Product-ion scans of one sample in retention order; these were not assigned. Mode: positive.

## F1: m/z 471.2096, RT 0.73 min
- 72.083 5
- 84.043 6
- 86.061 5
- 120.043 5
- 132.066 17
- 195.078 62
- 196.084 9
- 223.070 100
- 224.075 22
- 232.145 4
- 237.125 6
- 294.145 12
- 322.134 10

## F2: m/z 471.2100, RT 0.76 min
- 122.060 3
- 132.066 10
- 156.078 3
- 173.094 4
- 181.102 4
- 195.077 46
- 196.080 5
- 223.071 100
- 224.075 14
- 232.149 4
- 237.123 6
- 294.148 6
- 295.148 5
- 322.140 5

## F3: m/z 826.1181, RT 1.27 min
- 188.071 29
- 189.075 3
- 205.097 16
- 622.030 100
- 623.030 13

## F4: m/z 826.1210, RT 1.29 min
- 188.070 51
- 189.072 4
- 205.096 14
- 249.059 3
- 622.029 100
- 623.031 13

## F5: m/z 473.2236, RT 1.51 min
- 70.067 4
- 116.071 15
- 189.124 4
- 195.075 50
- 196.077 6
- 223.071 100
- 224.073 11
- 294.147 13
- 322.141 7
- 457.242 4

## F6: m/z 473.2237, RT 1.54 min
- 116.071 17
- 122.059 10
- 161.069 5
- 182.097 4
- 195.078 55
- 196.079 8
- 213.086 10
- 215.137 4
- 223.072 100
- 224.075 10
- 232.142 4
- 252.107 4
- 294.145 7
- 295.149 5
- 322.145 5

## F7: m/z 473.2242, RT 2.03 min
- 116.071 8
- 161.071 3
- 195.077 54
- 196.078 4
- 199.108 4
- 223.072 100
- 224.075 7
- 225.077 4
- 232.145 6
- 294.144 11
- 322.134 5

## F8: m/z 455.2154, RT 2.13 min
- 116.071 7
- 166.049 4
- 195.076 73
- 196.080 13
- 213.091 6
- 223.071 100
- 224.075 17
- 232.135 6
- 294.145 26

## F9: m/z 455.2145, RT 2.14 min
- 116.070 10
- 122.060 5
- 157.096 4
- 166.049 5
- 175.109 4
- 179.083 3
- 195.076 57
- 196.080 8
- 213.087 5
- 223.071 100
- 224.074 13
- 232.143 5
- 294.145 16
- 322.138 7

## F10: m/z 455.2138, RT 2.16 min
- 116.070 13
- 122.060 4
- 161.071 4
- 166.049 6
- 195.077 73
- 196.079 11
- 223.071 100
- 224.074 13
- 232.147 3
- 294.144 10
- 322.137 7

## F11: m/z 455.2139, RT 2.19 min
- 116.071 15
- 122.062 3
- 166.050 3
- 167.081 3
- 195.077 79
- 196.079 8
- 223.071 100
- 224.075 15
- 294.145 11
- 322.140 6

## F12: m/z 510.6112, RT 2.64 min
- 70.064 13
- 84.046 6
- 126.054 6
- 129.105 14
- 136.076 8
- 141.102 5
- 169.133 7
- 173.089 5
- 185.166 6
- 189.088 5
- 197.128 7
- 203.103 96
- 204.107 8
- 213.164 5
- 225.121 9
- 234.143 7
- 300.156 100
- 301.157 12

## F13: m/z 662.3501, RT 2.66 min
- 168.067 7
- 203.119 6
- 215.141 7
- 229.155 16
- 231.113 15
- 345.192 32
- 373.186 45
- 374.190 11
- 402.216 61
- 403.218 17
- 430.208 38
- 431.212 15
- 472.265 6
- 473.255 7
- 501.280 9
- 529.275 100
- 530.279 16
- 622.026 7

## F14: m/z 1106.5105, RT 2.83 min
- 204.086 2
- 211.111 2
- 539.284 22
- 540.284 9
- 550.227 2
- 568.240 2
- 596.301 3
- 665.297 4
- 709.351 5
- 806.405 12
- 807.407 5
- 808.419 2
- 835.350 4
- 863.420 3
- 864.429 4
- 1031.480 4
- 1032.474 2
- 1106.512 100

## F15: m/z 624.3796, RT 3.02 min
- 203.103 4
- 300.155 11
- 397.209 19
- 398.212 4
- 477.991 4
- 540.007 11
- 558.017 4
- 622.029 100

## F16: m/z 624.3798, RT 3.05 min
- 300.156 7
- 397.208 13
- 477.990 4
- 540.005 11
- 558.018 4
- 622.029 100

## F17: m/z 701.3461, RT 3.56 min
- 86.097 12
- 104.053 26
- 155.081 10
- 159.059 21
- 173.091 18
- 189.087 14
- 220.133 27
- 230.114 11
- 245.186 19
- 248.126 23
- 267.116 44
- 274.160 9
- 275.140 12
- 293.096 100
- 294.100 22
- 406.182 29
- 537.271 10
- 555.284 12

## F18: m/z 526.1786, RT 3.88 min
- 100.077 3
- 369.173 7
- 387.188 14
- 405.197 7
- 406.201 3
- 423.207 5
- 467.147 3
- 485.150 54
- 486.159 15
- 487.153 5
- 503.163 100
- 504.167 25
- 505.167 6
- 521.174 5

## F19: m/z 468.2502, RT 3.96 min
- 212.128 4
- 283.144 3
- 285.160 20
- 286.161 4
- 343.167 16
- 344.173 100
- 345.177 23
- 346.180 3
- 468.249 8

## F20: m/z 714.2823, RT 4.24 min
- 136.073 1
- 186.087 1
- 217.127 1
- 326.206 1
- 411.256 1
- 536.261 4
- 537.271 1
- 552.228 7
- 553.233 3
- 554.239 2
- 555.243 1
- 573.310 2
- 594.246 1
- 622.025 1
- 698.321 7
- 699.320 3
- 700.312 1
- 714.284 100

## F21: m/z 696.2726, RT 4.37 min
- 148.003 5
- 337.253 2
- 462.267 5
- 463.270 2
- 480.272 2
- 484.255 3
- 487.178 2
- 500.250 4
- 502.268 3
- 518.255 6
- 519.266 2
- 520.265 4
- 534.225 18
- 535.222 5
- 538.284 2
- 555.289 2
- 680.301 3
- 696.273 100

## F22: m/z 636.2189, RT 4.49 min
- 129.102 6
- 502.230 16
- 503.227 14
- 504.232 13
- 504.271 20
- 518.199 8
- 520.241 58
- 521.239 16
- 522.250 7
- 526.264 25
- 535.208 6
- 538.252 100
- 539.252 16
- 540.243 7
- 544.282 6
- 552.234 9
- 556.269 14

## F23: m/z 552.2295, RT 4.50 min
- 126.019 2
- 148.006 3
- 175.121 6
- 432.272 2
- 531.383 4
- 534.226 3
- 549.342 8
- 549.401 27
- 550.343 3
- 550.409 12
- 552.230 100

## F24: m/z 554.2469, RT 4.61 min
- 70.066 2
- 148.006 6
- 182.081 3
- 398.200 2
- 463.241 2
- 482.206 2
- 500.224 4
- 518.229 4
- 536.235 14
- 537.239 6
- 551.333 3
- 554.246 100

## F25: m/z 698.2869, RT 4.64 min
- 180.099 3
- 285.157 2
- 410.176 6
- 518.225 3
- 536.239 9
- 537.239 3
- 622.025 2
- 663.282 2
- 698.286 100

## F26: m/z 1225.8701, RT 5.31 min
- 355.264 57
- 356.267 15
- 373.275 100
- 374.278 27
- 375.281 4
- 391.285 8
- 799.573 9
- 800.576 5
- 817.583 31
- 818.586 16
- 819.590 4

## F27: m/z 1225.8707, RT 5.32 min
- 355.264 56
- 356.267 15
- 373.275 100
- 374.278 26
- 375.281 3
- 391.285 7
- 799.572 7
- 800.575 4
- 817.583 24
- 818.586 12
- 819.589 3

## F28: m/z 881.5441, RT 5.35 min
- 337.252 4
- 339.271 4
- 355.264 100
- 356.266 24
- 357.279 48
- 358.283 12
- 373.274 62
- 374.278 18
- 375.286 6
- 391.281 3

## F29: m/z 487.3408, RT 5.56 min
- 133.101 5
- 147.080 4
- 150.896 4
- 161.131 4
- 173.131 7
- 175.148 4
- 189.159 4
- 201.126 6
- 205.118 4
- 221.156 3
- 229.122 5
- 247.135 4
- 265.146 7
- 413.238 3
- 423.323 10
- 451.320 5
- 469.331 4
- 487.345 100

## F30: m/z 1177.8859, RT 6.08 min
- 339.269 7
- 357.280 100
- 358.283 33
- 359.286 4
- 375.290 23
- 376.293 6
- 767.582 4
- 785.593 18
- 786.596 10

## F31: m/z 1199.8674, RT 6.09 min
- 415.283 100
- 416.286 26
- 417.289 4
- 433.293 13
- 434.297 4
- 807.574 19
- 808.578 11

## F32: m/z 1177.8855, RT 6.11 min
- 339.269 7
- 357.280 100
- 358.283 25
- 359.286 3
- 375.290 16
- 376.294 4
- 785.593 10
- 786.597 5

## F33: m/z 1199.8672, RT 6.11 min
- 413.267 30
- 414.269 8
- 415.283 100
- 416.287 25
- 417.286 3
- 433.293 15
- 434.300 3
- 807.574 12
- 808.579 6

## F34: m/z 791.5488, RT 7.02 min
- 359.293 5
- 397.241 9
- 415.250 44
- 416.256 12
- 433.265 59
- 434.266 14
- 435.267 4
- 437.261 4
- 451.274 100
- 452.280 29
- 453.276 4
- 791.549 63

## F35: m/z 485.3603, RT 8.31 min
- 184.889 3
- 485.360 100

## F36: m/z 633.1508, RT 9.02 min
- 73.047 2
- 223.064 4
- 283.267 3
- 286.010 3
- 287.008 3
- 299.067 3
- 301.062 4
- 311.293 3
- 355.068 4
- 356.071 5
- 357.070 10
- 358.073 3
- 360.029 2
- 371.102 2
- 372.106 2
- 373.105 2
- 374.099 2
- 633.151 100

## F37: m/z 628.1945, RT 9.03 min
- 223.065 57
- 225.045 17
- 266.999 14
- 281.053 11
- 285.011 35
- 286.010 13
- 297.083 7
- 299.062 36
- 300.060 8
- 341.019 7
- 355.070 100
- 356.071 36
- 357.067 21
- 359.030 20
- 360.027 7
- 371.102 19
- 372.102 11
- 429.090 10

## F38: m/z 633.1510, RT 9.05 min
- 223.065 3
- 224.065 3
- 225.041 2
- 225.062 2
- 268.989 2
- 281.055 2
- 285.010 4
- 286.012 2
- 287.009 2
- 300.061 2
- 301.057 3
- 311.293 2
- 355.072 9
- 356.069 5
- 357.069 11
- 358.069 2
- 373.100 2
- 633.150 100

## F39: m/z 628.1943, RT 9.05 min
- 149.047 9
- 223.064 43
- 224.064 15
- 225.041 20
- 226.046 8
- 266.999 17
- 281.052 14
- 285.009 35
- 287.010 10
- 299.062 45
- 300.062 12
- 341.020 8
- 355.071 100
- 356.070 38
- 357.069 21
- 359.027 20
- 371.103 24
- 429.090 10

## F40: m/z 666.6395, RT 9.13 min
- 171.009 7
- 284.819 7
- 309.283 11
- 311.296 100
- 312.300 22
- 507.505 5
- 643.593 7
- 664.626 12
- 666.632 15

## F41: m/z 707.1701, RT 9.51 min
- 223.064 2
- 225.053 3
- 285.011 2
- 287.011 1
- 299.065 2
- 300.057 1
- 301.060 3
- 341.017 1
- 355.070 5
- 356.072 4
- 357.070 6
- 358.067 1
- 359.034 2
- 360.027 2
- 361.026 2
- 430.089 1
- 431.087 3
- 707.169 100

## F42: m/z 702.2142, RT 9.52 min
- 223.065 44
- 224.068 10
- 225.044 14
- 267.000 16
- 281.052 15
- 285.011 30
- 297.083 13
- 299.062 50
- 300.063 10
- 341.021 18
- 355.071 100
- 356.071 38
- 357.069 20
- 359.029 38
- 360.027 13
- 371.100 32
- 429.089 20
- 430.088 14

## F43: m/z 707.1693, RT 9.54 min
- 223.063 3
- 224.063 3
- 225.041 2
- 284.051 2
- 285.009 2
- 287.009 2
- 299.065 3
- 300.060 2
- 301.058 3
- 343.018 3
- 355.070 5
- 356.073 5
- 357.068 9
- 358.074 2
- 359.031 3
- 361.027 4
- 431.091 2
- 707.169 100

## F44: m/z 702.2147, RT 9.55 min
- 223.064 51
- 224.067 13
- 225.045 23
- 266.998 14
- 281.052 28
- 285.011 29
- 299.065 29
- 300.063 16
- 341.018 21
- 355.070 100
- 356.071 32
- 357.068 18
- 359.031 50
- 360.027 24
- 371.102 22
- 372.102 13
- 429.089 25
- 430.092 14

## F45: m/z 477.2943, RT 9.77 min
- 121.018 4
- 147.117 15
- 161.131 4
- 184.888 4
- 252.963 3
- 253.045 100
- 254.044 11
- 271.053 6
- 309.105 68
- 310.109 18
- 363.162 3
- 365.167 38
- 366.174 8
- 383.189 6
- 461.264 6

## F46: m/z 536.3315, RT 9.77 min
- 253.043 52
- 254.048 4
- 281.295 11
- 282.279 67
- 283.285 10
- 299.307 16
- 309.105 68
- 310.109 9
- 327.115 6
- 363.788 4
- 365.169 100
- 366.171 18
- 381.794 4
- 383.178 10
- 421.233 24
- 422.235 7
- 499.274 35
- 500.282 6

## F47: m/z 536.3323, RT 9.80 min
- 184.885 6
- 253.044 29
- 254.049 7
- 281.295 20
- 282.280 100
- 283.284 20
- 299.308 27
- 309.103 30
- 310.108 7
- 327.112 7
- 365.167 42
- 366.170 11
- 381.799 7
- 408.793 5
- 421.239 7
- 422.234 6
- 426.815 6
- 499.278 6

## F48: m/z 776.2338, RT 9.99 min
- 149.045 11
- 223.063 29
- 225.044 14
- 266.999 13
- 281.051 22
- 285.010 20
- 297.083 12
- 299.063 42
- 300.062 13
- 341.018 18
- 355.070 100
- 356.071 36
- 357.071 24
- 359.029 31
- 371.102 35
- 372.102 13
- 429.090 27
- 430.091 13

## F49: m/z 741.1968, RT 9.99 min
- 147.065 16
- 149.045 36
- 167.056 25
- 221.085 19
- 225.044 19
- 239.096 28
- 281.051 44
- 282.053 15
- 299.062 100
- 300.062 26
- 301.059 14
- 341.020 21
- 344.977 13
- 355.071 24
- 359.029 49
- 360.029 15
- 415.039 27
- 416.038 12

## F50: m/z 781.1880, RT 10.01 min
- 149.045 4
- 223.066 8
- 285.014 5
- 299.061 7
- 300.063 4
- 301.064 5
- 341.021 4
- 355.069 15
- 356.071 13
- 357.072 9
- 358.067 6
- 359.028 7
- 360.027 5
- 361.025 5
- 373.099 5
- 430.089 4
- 587.544 4
- 781.188 100

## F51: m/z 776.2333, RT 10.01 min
- 223.064 29
- 225.044 13
- 281.051 17
- 285.012 19
- 297.083 14
- 299.065 35
- 300.062 10
- 301.062 10
- 341.020 14
- 355.071 100
- 356.069 37
- 357.071 26
- 359.029 31
- 360.033 15
- 371.100 39
- 373.092 10
- 429.090 29
- 445.124 12

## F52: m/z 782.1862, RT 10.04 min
- 284.810 7
- 357.063 18
- 358.077 11
- 360.041 8
- 362.023 11
- 431.083 8
- 587.562 15
- 588.556 8
- 782.187 100

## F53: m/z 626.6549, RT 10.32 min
- 190.902 7
- 283.263 3
- 285.013 6
- 289.944 4
- 355.072 8
- 395.978 4
- 477.992 8
- 541.009 11
- 542.012 8
- 559.017 7
- 623.033 100
- 624.036 71
- 625.038 11

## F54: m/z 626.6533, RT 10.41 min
- 190.901 10
- 331.960 4
- 414.978 5
- 475.992 6
- 476.996 4
- 478.997 11
- 541.002 16
- 542.008 10
- 559.023 7
- 585.532 5
- 622.042 8
- 623.030 100
- 623.532 5
- 624.036 75
- 625.041 14

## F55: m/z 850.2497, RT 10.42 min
- 223.064 32
- 266.997 9
- 281.052 13
- 285.010 25
- 286.017 9
- 297.085 9
- 299.062 28
- 300.063 11
- 341.019 11
- 355.071 100
- 356.072 34
- 357.066 21
- 359.031 28
- 371.100 36
- 373.097 10
- 429.089 30
- 430.087 8
- 445.123 12

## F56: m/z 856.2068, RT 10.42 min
- 190.905 10
- 223.061 8
- 224.063 7
- 285.008 8
- 287.008 7
- 299.063 9
- 355.070 40
- 356.072 24
- 357.068 21
- 358.070 14
- 361.030 6
- 371.101 9
- 373.101 9
- 374.100 8
- 430.092 8
- 432.097 7
- 447.125 10
- 856.203 100

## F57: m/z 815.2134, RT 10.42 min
- 149.045 16
- 167.054 10
- 207.031 9
- 221.086 28
- 225.043 15
- 239.096 30
- 240.095 11
- 267.000 12
- 281.052 23
- 285.009 24
- 299.065 48
- 300.065 12
- 341.017 12
- 355.071 100
- 356.069 38
- 357.066 17
- 359.027 18
- 415.031 18

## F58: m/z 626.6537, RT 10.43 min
- 190.902 7
- 223.066 5
- 287.944 4
- 297.283 5
- 310.947 4
- 355.071 8
- 394.975 7
- 456.988 8
- 458.982 4
- 476.998 8
- 478.984 6
- 540.006 6
- 541.011 22
- 560.025 5
- 623.030 100
- 624.036 76
- 625.035 10

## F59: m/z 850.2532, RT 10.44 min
- 223.065 25
- 267.000 10
- 281.053 15
- 285.011 15
- 297.084 9
- 299.062 34
- 341.019 13
- 355.070 100
- 356.072 35
- 357.068 19
- 359.030 27
- 360.029 10
- 371.102 29
- 372.102 13
- 373.094 9
- 429.090 25
- 430.090 9
- 445.121 11

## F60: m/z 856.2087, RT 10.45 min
- 190.903 7
- 223.063 8
- 285.011 11
- 299.059 12
- 300.069 12
- 301.061 15
- 342.021 7
- 355.070 29
- 356.071 30
- 357.069 32
- 358.070 12
- 359.033 9
- 360.032 8
- 361.028 10
- 372.105 7
- 373.100 11
- 430.088 8
- 856.209 100

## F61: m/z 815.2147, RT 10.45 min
- 147.067 20
- 149.045 22
- 167.055 25
- 221.084 31
- 239.095 40
- 240.097 17
- 267.005 19
- 281.053 34
- 285.011 34
- 299.062 59
- 300.064 19
- 341.019 15
- 355.068 100
- 356.070 34
- 357.067 15
- 359.031 31
- 415.036 12
- 416.041 11

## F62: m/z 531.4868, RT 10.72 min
- 318.792 3
- 336.802 3
- 361.790 3
- 363.790 3
- 365.173 2
- 379.789 2
- 381.807 3
- 395.802 3
- 406.797 3
- 408.788 2
- 419.235 3
- 453.790 3
- 529.286 2
- 529.395 5
- 531.490 100

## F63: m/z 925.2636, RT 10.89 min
- 223.066 14
- 225.046 10
- 281.050 11
- 285.011 19
- 297.082 15
- 299.063 21
- 341.018 11
- 355.070 100
- 356.072 35
- 357.069 16
- 359.028 32
- 371.101 54
- 372.102 20
- 373.099 13
- 429.091 39
- 430.091 19
- 445.121 16
- 922.008 33

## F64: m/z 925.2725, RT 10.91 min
- 223.064 15
- 225.043 10
- 281.051 13
- 285.011 12
- 299.063 27
- 341.018 13
- 355.071 100
- 356.073 35
- 357.068 22
- 359.029 36
- 361.026 10
- 371.101 42
- 372.102 13
- 429.090 33
- 430.090 14
- 431.089 10
- 445.122 23
- 922.014 12

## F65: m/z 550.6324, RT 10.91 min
- 282.288 2
- 298.348 5
- 550.630 100

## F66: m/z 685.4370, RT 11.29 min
- 685.437 100

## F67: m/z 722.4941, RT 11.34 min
- 142.939 3
- 495.269 10
- 551.318 9
- 552.328 3
- 607.391 11
- 608.403 3
- 663.459 4
- 685.439 100
- 686.439 32

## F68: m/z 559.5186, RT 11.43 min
- 557.433 8
- 559.520 100

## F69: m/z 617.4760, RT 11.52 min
- 125.995 4
- 393.976 4
- 415.981 4
- 475.998 5
- 477.998 3
- 540.011 20
- 558.017 5
- 559.438 4
- 559.518 100
- 560.521 37
- 561.527 11
- 615.581 9

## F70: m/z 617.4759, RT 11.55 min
- 475.993 3
- 477.991 3
- 540.010 15
- 559.517 100
- 560.525 36
- 561.531 10
- 615.583 6

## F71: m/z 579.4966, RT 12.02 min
- 107.969 5
- 283.262 5
- 577.412 5
- 579.496 100

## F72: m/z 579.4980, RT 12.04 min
- 80.949 7
- 90.975 9
- 158.965 8
- 184.888 8
- 226.956 6
- 576.409 8
- 577.338 5
- 577.405 5
- 579.498 100

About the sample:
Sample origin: Acinonyx jubatus
Instrument: maXis
Treatment: diet transition phase 2
Extract: 50% methanol
Material: feces
Method: C18 UHPLC, maXis Q-TOF, positive mode
Data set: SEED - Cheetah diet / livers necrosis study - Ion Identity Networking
